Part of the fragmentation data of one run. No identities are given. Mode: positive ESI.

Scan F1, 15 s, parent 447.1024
**++++ (above 50% of base peak)** 239.0439; 267.0386; 281.0541
**+++ (20-50%)** 221.0334
**++ (5-20%)** 98.9752; 158.9966; 161.0122; 179.0230; 240.0475; 257.0544; 268.0425; 282.0579
**+ (below 5%)** 85.0286; 116.9860; 122.9246; 124.0393; 177.0069; 222.0362; 265.0233; 285.0492; 293.0536; 311.0645

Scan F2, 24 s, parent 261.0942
**++++ (above 50% of base peak)** 261.0944
**+++ (20-50%)** 244.1180
**++ (5-20%)** 69.0339; 83.0494; 85.0286; 86.0603; 96.0445; 97.0284; 99.0443; 114.0550; 129.0544; 130.0500; 142.0499; 167.0701; 168.0658; 198.1125; 212.0915; 214.9859; 229.0687; 230.1029; 242.1023; 243.1331

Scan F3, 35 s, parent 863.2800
**++++ (above 50% of base peak)** 429.1370; 457.1319
**++ (5-20%)** 430.1409; 458.1360
**+ (below 5%)** 80.0706; 421.3903; 428.1262; 447.3606; 487.1427

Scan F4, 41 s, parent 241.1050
**++++ (above 50% of base peak)** 181.0496; 241.1047
**+++ (20-50%)** 167.0340
**++ (5-20%)** 111.0441; 121.0284; 139.0390; 149.0236; 153.0548; 182.0531; 191.0340
**+ (below 5%)** 73.0288; 87.0442; 96.0445; 97.0285; 121.0649; 135.0441; 149.0598; 163.0392; 168.0374; 177.0546; 209.0432; 223.0611

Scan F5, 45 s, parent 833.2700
**++++ (above 50% of base peak)** 487.1423
**+++ (20-50%)** 488.1449
**++ (5-20%)** 171.0652; 192.0390; 317.0835
**+ (below 5%)** 149.1063; 219.9201; 348.0582; 351.9784; 369.1176; 393.2847

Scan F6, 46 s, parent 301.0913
**++++ (above 50% of base peak)** 301.0889
**++ (5-20%)** 85.0283; 101.0600; 102.0914; 107.0490; 137.0598; 139.0390; 163.0757; 167.0705; 259.0485
**+ (below 5%)** 56.9654; 57.0338; 62.0535; 97.0289; 109.0283; 109.1017; 124.0263; 181.0492; 197.0495; 241.0379

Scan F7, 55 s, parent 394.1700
**++++ (above 50% of base peak)** 197.0809
**+++ (20-50%)** 179.0702; 209.0787
**++ (5-20%)** 121.0650; 133.0649; 135.0802; 149.0596; 151.0755; 167.0705; 198.0846; 215.0916
**+ (below 5%)** 105.0704; 107.0490; 109.0651; 137.0602; 155.0707; 161.0596

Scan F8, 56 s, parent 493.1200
**++++ (above 50% of base peak)** 297.0644
**+++ (20-50%)** 255.0547; 285.0639; 327.0754; 447.1180
**++ (5-20%)** 267.0556; 273.0645; 295.0490; 298.0679; 303.0757; 315.0745; 417.1086
**+ (below 5%)** 81.0339; 85.0285; 121.0646; 137.0603; 223.0271; 265.0674; 286.0685; 345.0814; 448.1229; 465.1275

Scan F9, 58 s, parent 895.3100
**++++ (above 50% of base peak)** 413.1412
**+++ (20-50%)** 505.1684
**++ (5-20%)** 161.8208; 251.0902; 414.1465; 506.1703; 648.0788
**+ (below 5%)** 99.0950; 430.8189

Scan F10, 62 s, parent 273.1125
**++++ (above 50% of base peak)** 149.0599; 181.0652; 213.0914; 241.0860; 273.1102
**+++ (20-50%)** 121.0652; 137.0597; 151.0755; 153.0699; 209.0606; 232.9285
**++ (5-20%)** 84.9599; 85.0286; 95.0493; 123.0440; 176.9385; 182.0692; 195.0810; 214.0952; 242.0900; 250.9397; 254.0401

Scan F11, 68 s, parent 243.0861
**++++ (above 50% of base peak)** 137.0598; 139.0392; 149.0599; 151.0393; 165.0548; 211.0601; 243.0839
**+++ (20-50%)** 91.0544; 95.0492; 98.9754; 119.0493; 121.0284; 123.0440; 125.0233; 155.0704; 179.0705; 181.0502; 183.0654; 187.0444; 193.0494; 207.0656; 225.0761

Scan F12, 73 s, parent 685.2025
**++++ (above 50% of base peak)** 339.0757
**+++ (20-50%)** 357.0863; 385.0778
**++ (5-20%)** 219.0181; 237.0249; 323.1106; 340.0788; 383.1309; 384.1354; 386.0843
**+ (below 5%)** 98.9753; 158.9967; 195.0344; 279.0537; 358.0898

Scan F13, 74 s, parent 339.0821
**++++ (above 50% of base peak)** 339.0773
**+++ (20-50%)** 121.0645; 219.0182; 237.0270
**++ (5-20%)** 85.0286; 98.9755; 122.0456; 147.0444; 158.9966; 262.8767; 279.0517; 294.0970; 321.0955
**+ (below 5%)** 110.9572; 141.9965

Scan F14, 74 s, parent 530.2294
**++++ (above 50% of base peak)** 137.0598; 167.0705
**++ (5-20%)** 138.0632; 168.0736; 303.1231; 315.1222; 323.1093
**+ (below 5%)** 121.0649; 231.0489; 333.1320

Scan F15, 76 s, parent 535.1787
**++++ (above 50% of base peak)** 535.1788
**+++ (20-50%)** 175.0367
**++ (5-20%)** 121.0646; 205.0471; 219.0629; 299.0604; 323.1104; 373.1244
**+ (below 5%)** 79.8791; 91.0575; 149.0446; 167.0560; 176.0408; 185.0418; 188.1975; 309.0922; 320.1014; 337.0875; 338.0946; 359.2598; 362.7699; 374.1274

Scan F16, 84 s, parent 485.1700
**++++ (above 50% of base peak)** 140.0682
**+++ (20-50%)** 485.1665
**+ (below 5%)** 74.0968; 85.0287; 169.0852; 229.1058; 230.9702; 323.1114; 396.9489

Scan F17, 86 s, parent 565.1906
**++++ (above 50% of base peak)** 205.0477; 206.1182; 565.1876
**+++ (20-50%)** 219.0635; 403.1369
**++ (5-20%)** 137.0599; 149.0602; 181.0494; 207.0665; 225.0768; 536.1555

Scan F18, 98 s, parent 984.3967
**++++ (above 50% of base peak)** 161.0599; 193.0861
**++ (5-20%)** 85.0287; 127.0390; 133.0647; 145.0496; 194.0901; 211.0977
**+ (below 5%)** 97.0284; 105.0698; 162.0632

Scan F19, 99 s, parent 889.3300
**++++ (above 50% of base peak)** 557.1853
**+++ (20-50%)** 355.1368
**++ (5-20%)** 215.0686; 347.0952; 558.1862
**+ (below 5%)** 203.0545; 279.7793; 673.5187; 842.6291

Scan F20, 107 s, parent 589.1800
**++++ (above 50% of base peak)** 203.0528; 265.0683; 427.1218
**+++ (20-50%)** 233.0423; 589.1743
**++ (5-20%)** 85.0285; 158.9965; 161.0600; 193.0863; 219.0179; 247.0581; 266.0718; 395.0941; 428.1244
**+ (below 5%)** 137.0601; 151.0388; 165.0538; 181.0503; 185.0422; 189.0531; 204.0568; 395.1375

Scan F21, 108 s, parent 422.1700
**++++ (above 50% of base peak)** 211.0604; 229.0710; 243.0865
**+++ (20-50%)** 125.0235
**++ (5-20%)** 85.0286; 123.0440; 139.0390; 151.0391; 164.0708; 165.0548; 167.0343; 193.0497; 212.0637; 230.0748; 244.0898
**+ (below 5%)** 95.0494; 97.0287; 127.0391; 137.0596; 169.0497; 211.0950; 225.0763

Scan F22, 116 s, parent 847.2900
**++++ (above 50% of base peak)** 295.0784; 413.1424; 457.1319
**+++ (20-50%)** 458.1349
**++ (5-20%)** 263.0524; 279.0833; 296.0817; 414.1456

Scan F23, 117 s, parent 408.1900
**++++ (above 50% of base peak)** 211.0967
**+++ (20-50%)** 121.0650; 133.0649; 151.0756
**++ (5-20%)** 105.0700; 137.0599; 149.0599; 151.0393; 161.0599; 169.0862; 179.0704; 181.0859; 193.0861; 212.1000
**+ (below 5%)** 107.0491; 109.0652; 134.0684; 152.0788; 155.0705; 165.0548; 197.0812; 229.1075

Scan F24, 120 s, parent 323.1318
**++++ (above 50% of base peak)** 263.1067; 291.1013; 323.1309
**+++ (20-50%)** 231.0807; 259.0761; 292.1052
**++ (5-20%)** 85.0285; 131.0491; 137.0598; 161.0599; 165.0551; 187.0753; 203.0859; 219.0178; 232.0879; 248.0837; 260.0838; 264.1100; 276.0783; 308.1045
**+ (below 5%)** 177.0915; 199.0756

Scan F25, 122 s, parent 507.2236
**++++ (above 50% of base peak)** 279.1201
**+++ (20-50%)** 205.0474
**++ (5-20%)** 167.0703; 280.1235
**+ (below 5%)** 137.0601; 206.0511; 251.0898; 475.1569

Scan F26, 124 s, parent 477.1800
**++++ (above 50% of base peak)** 265.0858; 297.1117
**+++ (20-50%)** 205.0475; 298.1151
**++ (5-20%)** 161.0599; 193.0860; 222.0677; 237.0911; 266.0893; 285.1120; 477.1739
**+ (below 5%)** 85.0288; 131.0494; 137.0595; 194.0734; 206.0515; 221.0600; 250.0837; 253.0859; 267.1016; 286.1154; 445.1490

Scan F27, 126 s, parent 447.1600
**++++ (above 50% of base peak)** 250.0814; 447.1631
**+++ (20-50%)** 205.0473
**++ (5-20%)** 91.0575; 131.0492; 137.0598; 149.0235; 161.0599; 251.0862
**+ (below 5%)** 69.0338; 85.0289; 97.0286; 105.0700; 115.0391; 133.0647; 151.0393; 163.0756; 165.0545; 167.0556; 167.0706; 193.0856; 206.0513

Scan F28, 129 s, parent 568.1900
**++++ (above 50% of base peak)** 181.0498
**+++ (20-50%)** 223.0604; 297.0602
**++ (5-20%)** 111.0443; 137.0598; 149.0239; 175.0369; 182.0531; 191.0341; 205.0496; 255.0863
**+ (below 5%)** 151.0396; 153.0548; 163.0395; 165.0551; 177.0550; 224.0643; 298.0634; 339.0716; 371.0979

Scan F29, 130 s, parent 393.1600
**++++ (above 50% of base peak)** 137.0598; 187.0755; 341.1388
**+++ (20-50%)** 73.0287; 125.0598; 151.0391; 175.0755; 179.0705; 189.0911; 197.0809; 217.0863; 291.1013; 311.1272; 323.1278
**++ (5-20%)** 198.0843; 263.1066; 271.0966; 279.1009; 296.1042
**+ (below 5%)** 151.0753; 153.0547; 199.0756

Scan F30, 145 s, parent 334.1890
**++++ (above 50% of base peak)** 121.0649
**+++ (20-50%)** 122.0601; 137.0598; 165.0548; 167.0704; 182.0813
**++ (5-20%)** 93.0701; 122.0684; 151.0390; 183.0653; 234.1130; 239.0911; 302.1380
**+ (below 5%)** 85.0286; 97.0286; 114.0549; 131.0493; 138.0633; 164.0709; 166.0587; 168.0738; 207.0649

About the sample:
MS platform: Q Exactive
Study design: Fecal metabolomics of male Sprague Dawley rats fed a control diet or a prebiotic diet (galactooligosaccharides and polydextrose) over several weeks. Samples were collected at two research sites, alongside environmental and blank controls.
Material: bedding
Run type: medium control
Dataset: ONR RatStudy
